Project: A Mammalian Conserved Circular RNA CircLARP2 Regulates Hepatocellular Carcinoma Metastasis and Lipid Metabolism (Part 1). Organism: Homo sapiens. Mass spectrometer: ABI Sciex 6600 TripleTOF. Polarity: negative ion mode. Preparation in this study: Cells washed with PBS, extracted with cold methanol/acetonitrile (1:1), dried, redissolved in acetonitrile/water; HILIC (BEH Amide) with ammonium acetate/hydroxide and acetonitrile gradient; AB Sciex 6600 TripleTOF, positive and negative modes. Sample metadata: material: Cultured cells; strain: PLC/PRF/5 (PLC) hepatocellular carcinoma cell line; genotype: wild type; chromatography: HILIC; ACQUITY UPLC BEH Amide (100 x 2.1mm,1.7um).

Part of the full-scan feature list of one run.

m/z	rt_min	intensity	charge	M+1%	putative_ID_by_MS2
205.8399	0.76	4.5e6	-	-
211.0015	0.78	1.7e6	-	-
215.0330	0.80	2.1e7	1	6
353.0503	0.80	1.3e7	1	20
217.0486	0.80	4.1e6	-	-
371.0608	0.80	2.6e6	-	-
219.0458	0.80	1.3e6	-	-
256.0601	0.82	1.0e7	1	8
268.8019	0.82	5.5e6	-	-
270.7989	0.82	3.8e6	-	-
266.8048	0.82	3.5e6	-	-
302.0672	0.82	2.7e6	-	-
218.1037	0.82	1.9e6	-	-
210.8425	0.82	1.8e6	-	-
208.8454	0.82	1.5e6	-	-
334.0770	0.83	7.7e6	-	-
293.0501	0.83	7.6e6	1	10
380.0838	0.83	3.0e6	-	-
238.0258	0.83	2.3e6	-	-
228.9033	0.83	1.3e6	-	-
295.0655	0.83	1.3e6	-	-
248.9612	0.85	1.1e7	1	4
248.0548	0.85	3.5e6	1	10
306.9203	0.85	3.1e6	-	-
238.9323	0.85	2.7e6	-	-
225.0618	0.85	1.7e6	-	-
374.9079	0.85	1.5e6	-	-
316.9491	0.87	5.8e6	-	-
203.0828	0.87	4.2e6	1	10	C11H12N2O2 [M-H]-
384.9368	0.87	2.7e6	-	-
271.0711	0.87	2.4e6	-	-	C12H12N2NaO4-
312.0963	0.87	2.2e6	1	10	C11H14N5O6-
264.9354	0.87	2.2e6	-	-
332.9234	0.87	2.1e6	-	-
452.9247	0.87	1.7e6	-	-
400.9108	0.87	1.6e6	-	-
468.8988	0.87	1.3e6	-	-
292.9880	0.87	1.3e6	-	-
224.9997	0.87	1.3e6	-	-
360.9757	0.87	1.2e6	-	-
266.0845	0.88	2.0e6	1	19
365.1191	0.88	1.2e6	1	14
269.0890	0.88	1.2e6	-	-
429.0819	0.90	1.2e7	1	25
236.0793	1.06	1.5e6	1	8
265.1491	1.09	2.1e6	1	14
612.3331	1.45	3.7e6	1	36	LPC 22:6, C30H50NO7P [M+HCOO]-
538.3172	1.49	4.4e6	1	29
478.2960	1.49	1.5e6	1	25	C23H45NO7P-
524.2803	1.50	6.4e6	1	29
552.2755	1.50	1.8e6	1	31
588.3332	1.52	2.1e6	1	34	LPC 20:4, C28H50NO7P [M+HCOO]-
388.2543	1.56	1.8e6	1	20
597.3071	1.56	1.6e6	1	30
500.2805	1.58	3.4e6	1	28
614.3488	1.58	1.5e6	1	34	LPC 22:5, C30H52NO7P [M+HCOO]-
564.3330	1.59	1.2e6	1	31	LPC 18:2, C26H50NO7P [M+HCOO]-
540.3328	1.88	1.6e7	1	29
480.3117	1.88	5.3e6	1	25
608.3207	1.88	1.6e6	1	33
566.3485	1.97	1.9e7	1	30	LPC 18:1, C26H52NO7P [M+HCOO]-
452.2802	1.97	3.4e6	1	24
634.3363	1.97	1.8e6	1	39
506.3271	1.99	5.5e6	1	28
599.3227	2.05	2.0e6	1	32	LPI 18:0, C27H53O12P [M-H]-
478.2961	2.08	7.8e6	1	24
524.3379	2.12	1.9e6	1	31	C25H51NO8P-
436.2851	2.26	8.7e6	1	25	C21H43NO6P-
504.2733	2.26	1.2e6	1	25
462.3015	2.37	2.0e6	1	26	C23H45NO6P-
385.2546	2.62	2.0e6	1	24	C20H37N2O3S-
568.3642	2.69	3.7e6	1	30
480.3116	2.89	4.7e6	1	25
326.2713	2.94	4.4e6	1	19
235.9267	2.94	1.6e6	1	4
304.9152	2.96	3.5e6	1	5
310.9321	2.96	3.1e6	1	7
206.9729	2.96	3.0e6	1	5
446.9075	2.96	1.2e6	1	9
242.9442	2.99	4.5e6	1	5
378.9198	2.99	2.4e6	1	7
248.9613	2.99	1.8e6	1	6
316.9490	2.99	1.7e6	1	4
375.2766	3.01	5.9e6	1	22
365.2477	3.03	1.5e6	1	20
464.3168	3.33	2.5e6	1	26	C23H47NO6P-
465.3064	3.80	4.5e6	1	31
492.3482	5.01	1.6e6	1	28
593.4083	6.09	1.2e6	1	41
242.9441	6.22	3.8e6	1	5
206.9729	6.22	2.7e6	1	6
248.9612	6.22	2.2e6	1	4
378.9197	6.22	2.1e6	-	-
316.9489	6.22	1.8e6	1	7
382.3341	6.23	2.1e6	1	28
235.9266	6.23	1.7e6	-	-
865.5058	6.27	4.6e6	1	55
351.2530	6.29	1.6e6	1	22
283.2652	6.30	2.2e6	1	22
915.6032	6.61	1.8e6	1	58
